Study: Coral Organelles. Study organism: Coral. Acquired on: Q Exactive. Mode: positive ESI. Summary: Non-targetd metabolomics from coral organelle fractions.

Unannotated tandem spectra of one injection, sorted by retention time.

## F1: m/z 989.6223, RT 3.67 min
981.6327:264 982.1129:192 982.6276:246 982.9461:265
983.3049:373 983.6187:279 983.9558:233 984.1294:210
984.6202:395 984.8751:266 985.1259:277 985.2863:205
985.3742:193 985.6205:696 985.8723:284 986.1343:212
986.3873:359 986.6413:479 986.9153:300 987.1266:296
987.2549:202 987.3539:211 987.3774:212 987.6085:644
987.8732:269 987.9351:291 988.1039:375 989.6314:999

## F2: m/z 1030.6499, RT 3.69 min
1021.6485:204 1022.6277:201 1022.9083:171 1023.3889:178
1024.6456:200 1025.6626:270 1025.9623:174 1026.0114:173
1026.1464:191 1026.3289:332 1026.6475:702 1026.9027:390
1026.9956:212 1027.1406:394 1027.2865:263 1027.3450:197
1027.4152:403 1027.6516:667 1027.9204:425 1028.1487:266
1028.2889:242 1028.3984:242 1028.6501:638 1028.8759:297
1028.9235:179 1028.9779:220 1029.1185:323 1030.6556:999

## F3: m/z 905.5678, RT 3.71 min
897.5680:119 897.8148:143 898.0604:125 898.8925:169
899.5680:247 900.5636:388 900.8162:223 901.0651:302
901.2187:109 901.3287:315 901.5642:337 901.8033:153
901.8956:117 902.0724:164 902.1712:115 902.3148:200
902.3672:163 902.5622:361 902.8255:249 902.9668:123
903.0541:130 903.1719:126 903.3144:134 903.3638:135
903.5608:236 903.8231:240 904.0633:252 905.5691:999

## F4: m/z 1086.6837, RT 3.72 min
1077.6599:222 1078.1823:238 1078.6913:188 1078.9316:186
1079.1735:176 1079.4736:227 1079.9323:303 1080.1781:200
1080.4413:168 1081.4258:196 1081.7089:284 1081.9340:236
1082.3634:197 1082.4171:245 1082.6881:650 1082.9413:477
1083.1842:479 1083.4421:494 1083.6898:842 1083.9396:289
1084.1918:395 1084.3662:178 1084.4341:304 1084.6737:786
1084.9927:396 1085.1803:385 1086.6969:999

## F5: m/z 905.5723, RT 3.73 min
156.1004:124 898.3324:198 898.5630:189 898.8106:151
899.5836:119 900.3318:136 900.5677:212 900.8288:275
901.0742:210 901.3236:197 901.5656:275 901.8260:151
901.9775:163 902.0765:200 902.1428:178 902.3253:139
902.3824:128 902.5774:410 902.7811:175 902.8261:215
902.9725:181 903.0784:138 903.3025:118 903.3804:134
903.5759:227 903.8217:216 904.0714:462 905.5740:999

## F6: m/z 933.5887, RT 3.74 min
925.5942:150 927.5822:249 927.8158:149 928.5915:312
928.8251:288 929.0903:330 929.1807:165 929.3329:311
929.5779:331 929.8395:317 929.9858:183 930.0825:373
930.3417:274 930.5898:446 930.8306:311 930.9731:165
931.0864:187 931.1982:182 931.2645:151 931.3402:171
931.3868:234 931.5899:362 931.8415:435 931.9948:172
932.0843:534 933.5922:999

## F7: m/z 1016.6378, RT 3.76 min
1008.8774:154 1009.6485:241 1009.9048:143 1010.8690:155
1011.6370:307 1011.8772:211 1012.1360:244 1012.3069:131
1012.3936:192 1012.6495:329 1012.8311:150 1012.8998:232
1013.1448:222 1013.2452:169 1013.3870:233 1013.4299:230
1013.6464:505 1013.8454:289 1014.0461:193 1014.1435:259
1014.3914:169 1014.4521:178 1014.6420:388 1014.8385:198
1014.8967:173 1015.0518:148 1015.1274:255 1016.6421:999

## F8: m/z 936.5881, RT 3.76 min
928.3373:184 928.5788:177 928.8162:235 929.1007:199
930.0876:178 931.5944:177 931.8360:234 931.9347:181
931.9905:185 932.0948:355 932.3492:426 932.5967:807
932.8159:489 932.9865:248 933.0941:339 933.3411:531
933.5961:657 933.8402:481 934.0966:396 934.2107:208
934.3276:227 934.3969:292 934.5972:364 934.7957:340
934.9789:185 935.0872:230 936.5933:999

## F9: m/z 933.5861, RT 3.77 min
925.5950:212 925.7854:222 926.1962:206 927.3301:193
927.5901:309 928.5884:495 928.8347:585 929.0920:387
929.1965:196 929.3486:341 929.3964:314 929.5925:342
929.7907:222 929.9863:292 930.0895:346 930.1907:214
930.3713:262 930.5887:561 930.8271:282 930.9874:252
931.0879:270 931.1843:203 931.2623:286 931.3731:290
931.5938:543 931.8461:585 932.0833:547 933.5927:999

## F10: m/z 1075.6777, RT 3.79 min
1067.6794:199 1068.1808:209 1070.6803:328 1071.1852:240
1071.2952:179 1071.4504:312 1071.6787:681 1071.9283:429
1072.0912:234 1072.1725:575 1072.2787:270 1072.3693:304
1072.4357:802 1072.6830:999 1072.9083:420 1072.9966:209
1073.0558:179 1073.1753:306 1073.2993:180 1073.4406:303
1073.6667:414 1073.8713:312 1073.9366:228 1074.1000:158
1074.1752:218 1075.6840:856

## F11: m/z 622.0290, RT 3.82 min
247.9328:6 269.9341:8 287.9480:9 289.9416:13
290.9302:6 291.9370:8 309.9539:6 331.9524:26
333.9505:9 349.9608:6 351.9583:14 391.9755:6
393.9676:44 395.9656:10 413.9792:24 415.9716:26
416.9531:6 455.9864:39 457.9828:10 475.9929:42
477.9901:71 478.9839:9 540.0049:174 541.0110:22
558.0165:73 559.0162:7 602.0248:7 622.0284:999

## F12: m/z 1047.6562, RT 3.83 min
1038.6575:223 1039.9127:220 1040.8748:204 1042.6517:300
1042.9008:208 1043.1617:232 1043.3982:225 1043.4543:334
1043.6519:455 1043.9116:439 1044.0592:221 1044.1595:467
1044.2570:272 1044.4147:461 1044.6631:930 1044.8590:246
1044.9050:371 1045.0764:388 1045.1660:310 1045.3076:217
1045.4381:233 1045.4719:246 1045.6625:713 1045.8982:407
1046.0679:294 1046.1501:265 1047.6595:999

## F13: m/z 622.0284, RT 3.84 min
247.9309:6 269.9341:7 287.9470:7 289.9433:12
290.9243:6 291.9395:7 309.9500:6 311.9467:7
329.9549:6 331.9524:22 349.9632:6 351.9606:13
353.9532:9 373.9655:11 393.9708:40 395.9672:9
411.9778:6 413.9755:27 415.9723:20 455.9869:32
457.9836:13 475.9924:44 477.9877:65 478.9847:9
540.0059:169 541.0079:18 558.0160:55 622.0286:999

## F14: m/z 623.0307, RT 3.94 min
269.9378:52 274.9308:39 287.9470:45 289.9413:67
290.9267:50 291.9354:51 311.9479:44 331.9535:164
333.9491:38 349.9640:41 351.9572:102 353.9559:61
373.9635:43 391.9734:42 393.9687:271 395.9667:48
413.9761:177 415.9704:141 455.9830:216 457.9822:102
475.9915:285 477.9880:418 478.9884:53 540.0051:999
541.0085:112 558.0146:356 559.0148:54 623.0317:900

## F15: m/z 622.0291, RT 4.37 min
125.9913:7 269.9358:8 287.9476:7 289.9451:10
290.9278:7 291.9381:8 309.9507:8 329.9547:7
331.9521:21 333.9477:8 351.9606:16 352.9452:6
353.9550:8 373.9607:9 393.9698:40 395.9637:7
413.9757:25 415.9719:24 455.9867:38 457.9847:9
475.9930:41 477.9873:73 478.9836:8 540.0054:163
541.0082:18 558.0168:60 559.0183:8 622.0286:999

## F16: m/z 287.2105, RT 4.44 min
105.0659:18 119.0507:11 159.1226:10 161.0927:15
161.1287:13 174.1008:11 175.1474:15 185.1369:10
203.1423:216 204.1473:36 205.1485:17 219.1736:999
220.1763:181 221.1785:12

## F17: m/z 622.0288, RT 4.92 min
269.9374:8 274.9326:7 287.9457:8 289.9425:12
290.9248:8 291.9366:7 329.9567:8 331.9528:25
333.9462:6 349.9634:8 351.9585:16 353.9536:8
373.9638:6 393.9701:39 395.9645:7 411.9826:8
413.9748:24 415.9697:24 455.9872:34 457.9844:10
475.9937:45 477.9875:64 478.9893:11 540.0049:158
541.0103:18 558.0154:54 559.0195:7 622.0284:999

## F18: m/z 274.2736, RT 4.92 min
106.0922:34 109.0624:41 146.9734:35 158.0097:36
195.1368:34 256.2655:159 257.2689:40 274.2705:999

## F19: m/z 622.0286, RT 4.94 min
269.9359:11 287.9467:7 289.9413:14 290.9275:9
291.9374:6 311.9468:5 329.9586:8 331.9529:14
333.9501:6 351.9602:15 353.9553:7 373.9641:7
391.9741:6 393.9702:38 395.9640:8 413.9765:18
415.9716:24 416.9567:5 455.9861:31 457.9842:7
475.9933:32 477.9897:61 478.9864:7 540.0051:155
541.0142:15 558.0166:50 559.0185:5 622.0289:999

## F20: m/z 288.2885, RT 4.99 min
106.0869:177 140.0048:33 165.1214:34 200.0304:34
242.2428:48 286.2189:29 288.2880:999

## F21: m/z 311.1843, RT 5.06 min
110.9751:37 123.0773:37 124.9336:44 137.0564:90
139.0787:53 140.0646:37 150.1024:45 153.0341:37
153.0537:75 154.0572:41 163.1118:42 181.0501:82
181.1230:78 182.0556:41 191.1082:191 201.0493:48
208.0318:47 209.1158:999 210.0813:57 210.1246:159
237.1088:218 238.0883:37

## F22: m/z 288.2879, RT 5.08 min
106.0857:200 107.0871:17 137.0947:9 181.0980:9
203.0703:11 206.9442:10 217.0311:10 247.0308:8
261.1444:9 264.1333:9 270.2798:31 286.2638:9
288.2869:999

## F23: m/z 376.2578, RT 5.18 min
118.9908:27 125.0721:25 155.1047:25 191.1113:34
208.1437:65 209.1328:136 210.0837:30 210.1322:47
218.0838:25 218.1264:46 219.1152:30 220.1336:27
259.1682:28 275.1719:132 276.1867:45 292.1995:312
293.1847:213 294.1821:69 302.1870:332 303.1918:72
314.1319:26 319.2275:25 358.2503:64 373.9482:30
376.2575:999

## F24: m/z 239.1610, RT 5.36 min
121.0254:29 122.0278:29 133.0005:30 133.0283:92
134.0278:30 135.0453:195 136.9498:33 149.0238:401
150.0284:83 163.0063:27 163.0390:999 164.0411:120
165.0339:35 165.0589:30 167.0395:28 171.0336:27
173.0614:31 180.0890:30 184.9487:29 188.0967:30
203.1512:27

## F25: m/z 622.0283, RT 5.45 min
125.9900:6 269.9359:7 274.9265:6 287.9452:7
289.9414:12 290.9203:6 291.9361:6 309.9478:6
311.9440:6 331.9524:22 333.9470:9 349.9645:6
351.9579:15 353.9524:9 373.9634:7 393.9684:40
413.9749:24 415.9717:24 416.9619:5 455.9843:35
457.9802:13 475.9934:38 477.9890:65 478.9851:7
540.0053:157 541.0059:17 558.0150:57 622.0289:999

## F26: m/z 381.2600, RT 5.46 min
111.0797:32 127.0383:102 133.9598:29 140.1703:29
171.0627:476 172.0665:88 173.0780:212 174.0769:44
181.0823:32 210.1427:41 211.0967:38 213.0000:29
213.9197:37 220.9051:35 227.0203:50 253.1453:41
296.1337:29 381.2586:999

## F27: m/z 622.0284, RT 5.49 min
125.9892:7 247.9279:6 269.9328:10 287.9437:7
289.9416:16 290.9265:6 291.9365:8 309.9481:6
311.9459:7 329.9565:9 331.9515:26 333.9439:6
351.9585:18 353.9523:10 373.9609:6 393.9679:51
395.9593:7 413.9734:25 415.9692:30 455.9863:38
457.9823:13 475.9917:45 477.9861:69 478.9859:9
540.0043:170 541.0074:19 558.0141:57 622.0283:999

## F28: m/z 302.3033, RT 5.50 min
106.0694:53 106.0872:108 133.9875:53 184.9181:48
228.9571:51 255.1064:59 261.1506:50 284.2942:93
285.2986:67 300.1928:56 302.3018:999

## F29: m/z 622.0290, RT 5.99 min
125.9918:7 204.9741:7 274.9315:8 289.9431:16
290.9237:8 291.9376:8 309.9499:7 311.9470:8
329.9571:8 331.9514:21 333.9499:8 351.9600:17
353.9550:11 373.9634:7 393.9694:45 395.9653:9
413.9755:26 415.9712:22 455.9863:40 457.9812:10
475.9925:43 477.9876:68 478.9879:9 540.0052:183
541.0079:23 558.0170:65 559.0216:9 622.0292:999

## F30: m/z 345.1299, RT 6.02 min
95.0889:23 106.0306:26 121.0324:39 148.1178:23
148.9729:21 149.0224:884 150.0285:148 151.0279:22
163.0723:28 167.0103:27 205.0229:28 205.0823:33
219.1825:26 245.0782:123 246.0782:28 275.1991:24
289.0799:24 303.0237:28 303.0823:999 304.0186:26
304.0869:111 305.0918:30 345.1292:286

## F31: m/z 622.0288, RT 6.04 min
125.9913:6 269.9369:7 274.9307:6 287.9455:10
289.9419:14 290.9265:11 291.9396:9 329.9541:7
331.9526:22 333.9490:7 351.9593:15 353.9570:10
373.9602:6 393.9707:39 395.9660:6 413.9759:27
415.9725:23 455.9875:36 457.9846:9 475.9945:43
476.9941:6 477.9891:64 478.9791:9 540.0056:173
541.0105:20 558.0156:54 559.0180:7 622.0288:999

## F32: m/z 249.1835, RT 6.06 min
107.0647:66 123.0435:67 124.0863:311 131.0842:55
133.0644:57 137.0589:311 148.0921:68 150.0813:65
175.1101:115 177.0865:62 192.1199:59 193.1224:999
194.1267:162 218.1124:63 224.9914:58 235.1639:63

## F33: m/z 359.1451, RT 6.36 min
105.0324:15 106.0417:10 121.0275:11 149.0236:94
150.0215:6 163.0735:16 167.0644:8 170.1087:6
187.0772:8 211.1555:7 215.0621:6 237.0421:10
245.0827:15 260.0763:7 303.0820:160 304.0888:9
305.0733:6 339.2219:8 359.1453:999

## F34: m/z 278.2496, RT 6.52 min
121.0237:58 121.0992:38 122.0341:37 149.0239:999
149.1320:39 150.0244:117 163.0812:30 163.1421:41
173.1270:36 185.0561:44 188.0823:37 190.1622:58
192.0437:34 192.0865:31 219.0470:46 278.2466:114

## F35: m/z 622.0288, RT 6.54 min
125.9919:6 245.9363:6 269.9363:6 287.9445:6
289.9419:14 290.9280:7 291.9380:8 311.9485:6
329.9557:8 331.9521:23 333.9486:10 351.9570:11
353.9542:7 373.9623:10 393.9687:40 395.9687:10
413.9763:26 414.9658:6 415.9731:22 455.9855:34
457.9830:11 475.9915:38 477.9891:60 478.9865:9
540.0059:164 541.0087:17 558.0142:56 622.0287:999

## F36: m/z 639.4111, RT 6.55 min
164.9288:67 290.2171:71 301.1413:83 324.1585:54
335.8550:57 352.0135:58 356.0179:64 385.1621:66
413.2615:53 457.1625:68 579.9417:74 639.4075:999

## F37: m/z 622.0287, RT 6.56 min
245.9371:5 269.9349:8 287.9490:8 289.9403:8
290.9266:8 291.9363:9 292.9236:5 329.9551:7
331.9531:19 351.9593:16 353.9525:10 373.9619:7
391.9748:5 393.9722:38 395.9669:8 413.9755:27
415.9711:28 455.9857:35 457.9867:9 475.9932:38
477.9871:62 478.9886:9 494.0078:5 540.0060:160
541.0069:17 558.0151:58 559.0154:7 622.0286:999

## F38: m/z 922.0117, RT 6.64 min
250.1756:41 301.0986:72 301.1391:459 371.2308:44
505.9811:41 613.0307:40 621.6704:51 643.9945:42
644.0455:54 919.8993:47 922.0132:999

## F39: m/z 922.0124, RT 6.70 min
175.0340:71 301.1331:179 301.1706:68 342.1674:53
816.1181:56 922.0125:999

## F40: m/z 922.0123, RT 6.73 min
135.0009:51 161.9511:52 165.0568:52 174.9801:54
289.1937:51 301.1414:367 356.8575:67 371.1612:63
439.2703:53 441.1851:51 922.0140:999

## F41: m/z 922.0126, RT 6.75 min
124.1209:67 263.1814:48 276.0889:49 301.1477:168
302.1443:96 303.2171:63 303.7968:53 341.9310:46
399.2099:46 403.1900:57 414.3141:46 422.9426:46
484.9177:46 509.7001:69 519.1702:64 627.1494:64
644.0073:60 922.0153:999

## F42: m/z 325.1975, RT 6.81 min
95.0856:56 110.0757:49 117.0379:71 186.2201:82
209.1079:54 211.9267:46 269.1408:47 270.1397:71
284.0431:44 309.1774:54 323.1879:43 325.1965:999

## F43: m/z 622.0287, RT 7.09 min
125.9921:8 269.9377:9 287.9468:8 289.9446:12
290.9262:7 291.9365:6 311.9435:5 329.9549:10
331.9528:23 333.9464:8 351.9590:11 353.9528:11
373.9629:6 393.9707:36 395.9639:6 413.9763:24
415.9703:21 455.9872:30 457.9833:11 475.9940:45
477.9893:53 478.9832:8 539.9384:6 540.0056:150
541.0123:18 558.0168:45 559.0158:7 622.0283:999

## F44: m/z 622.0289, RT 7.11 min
125.9911:7 245.9355:7 248.9819:6 287.9448:8
289.9410:13 290.9285:12 291.9373:8 331.9525:18
333.9467:7 349.9652:6 351.9581:11 353.9548:14
373.9619:9 393.9713:43 395.9667:8 413.9778:23
414.9556:6 415.9716:26 455.9859:40 457.9836:10
475.9921:41 477.9887:62 478.9841:7 540.0052:164
541.0062:16 558.0176:54 559.0140:7 622.0290:999

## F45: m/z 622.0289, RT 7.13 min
125.9911:5 269.9362:9 274.9316:5 287.9462:7
289.9418:11 290.9275:5 291.9413:6 329.9583:8
331.9512:19 333.9500:10 351.9589:13 353.9510:6
373.9652:6 393.9694:31 413.9770:25 415.9724:21
416.9568:6 455.9872:31 457.9809:12 475.9954:35
477.9879:64 478.9872:6 540.0057:149 541.0094:19
558.0159:53 559.0156:5 622.0286:999

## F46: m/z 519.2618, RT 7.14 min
128.9601:68 153.0951:55 201.0401:56 213.0623:46
228.0513:55 251.0451:103 363.1661:53 364.1921:58
488.2703:63 519.2593:999

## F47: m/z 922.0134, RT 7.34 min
201.0583:48 241.0707:43 247.1167:44 284.9167:50
301.1415:110 343.2457:50 404.2061:39 565.9771:56
765.1957:50 922.0183:999

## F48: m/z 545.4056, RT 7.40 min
118.1246:49 144.9838:48 205.0661:57 333.1664:44
338.2394:52 481.3026:46 545.4009:999

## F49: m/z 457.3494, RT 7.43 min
95.0888:59 121.0127:46 139.0795:50 171.0787:45
176.0447:51 178.1386:52 234.8951:42 292.1429:58
432.9345:50 457.3485:999

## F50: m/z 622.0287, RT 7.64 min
204.9736:8 269.9386:8 287.9487:11 289.9427:11
290.9266:9 291.9341:8 309.9535:8 329.9536:9
331.9514:22 333.9481:7 351.9603:14 353.9544:8
373.9662:10 393.9696:47 395.9676:9 413.9766:35
415.9707:23 416.9661:7 455.9869:37 457.9784:10
475.9936:34 476.9931:8 477.9878:67 478.9846:10
540.0051:164 541.0104:18 558.0172:57 622.0295:999

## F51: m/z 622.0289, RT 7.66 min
125.9900:8 267.9434:7 269.9357:10 287.9454:8
289.9420:15 290.9320:7 291.9362:8 311.9456:9
329.9577:11 331.9524:24 351.9618:13 352.9466:10
353.9576:12 373.9622:8 391.9782:7 393.9708:46
395.9649:12 413.9750:32 415.9700:30 416.9576:7
455.9876:41 457.9855:11 475.9922:48 477.9879:66
540.0054:175 541.0096:18 558.0173:57 622.0280:999
